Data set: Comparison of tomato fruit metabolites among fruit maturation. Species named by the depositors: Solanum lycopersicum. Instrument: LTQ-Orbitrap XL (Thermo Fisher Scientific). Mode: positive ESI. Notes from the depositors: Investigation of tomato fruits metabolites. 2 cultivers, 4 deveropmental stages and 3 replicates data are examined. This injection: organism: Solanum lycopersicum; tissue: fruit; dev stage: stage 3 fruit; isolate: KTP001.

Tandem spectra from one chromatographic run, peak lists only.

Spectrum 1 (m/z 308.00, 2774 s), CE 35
strong (>30%): 243.96 279.87 307.93
medium (5-30%): 201.90 265.79 290.02
weak (<5%): 208.05 209.05 244.95

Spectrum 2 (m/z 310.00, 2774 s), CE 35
strong (>30%): 281.81 309.87
medium (5-30%): 203.80 243.99 245.95 267.77 292.09
weak (<5%): 201.84 209.02 245.22 246.99

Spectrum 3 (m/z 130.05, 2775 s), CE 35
strong (>30%): 129.84
medium (5-30%): 83.81
weak (<5%): 111.96 121.42

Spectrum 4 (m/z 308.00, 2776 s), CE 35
strong (>30%): 243.90 279.88 307.92
medium (5-30%): 201.93 265.90 290.04
weak (<5%): 207.94 209.02 244.97

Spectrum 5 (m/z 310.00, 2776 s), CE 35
strong (>30%): 281.86 309.88
medium (5-30%): 203.80 243.90 245.83 267.81 292.08
weak (<5%): 201.85 246.96

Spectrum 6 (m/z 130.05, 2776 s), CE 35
strong (>30%): 129.88
medium (5-30%): 83.88
weak (<5%): 101.87 111.85

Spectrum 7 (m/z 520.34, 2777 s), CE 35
strong (>30%): 183.89 502.28

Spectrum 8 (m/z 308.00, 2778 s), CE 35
strong (>30%): 243.93 279.85 307.89
medium (5-30%): 201.85 244.96 265.83 290.04
weak (<5%): 208.00 209.03

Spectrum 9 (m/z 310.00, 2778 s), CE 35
strong (>30%): 267.83 281.84 309.87
medium (5-30%): 203.92 243.94 245.79 292.02
weak (<5%): 201.84 246.92

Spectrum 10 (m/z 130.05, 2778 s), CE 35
strong (>30%): 129.83
medium (5-30%): 83.76
weak (<5%): 111.95

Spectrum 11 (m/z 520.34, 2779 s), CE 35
strong (>30%): 502.27
medium (5-30%): 183.90

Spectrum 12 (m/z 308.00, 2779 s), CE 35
strong (>30%): 243.94 265.86 279.95 307.90
medium (5-30%): 201.96 245.00 290.07
weak (<5%): 207.93 209.03 280.86
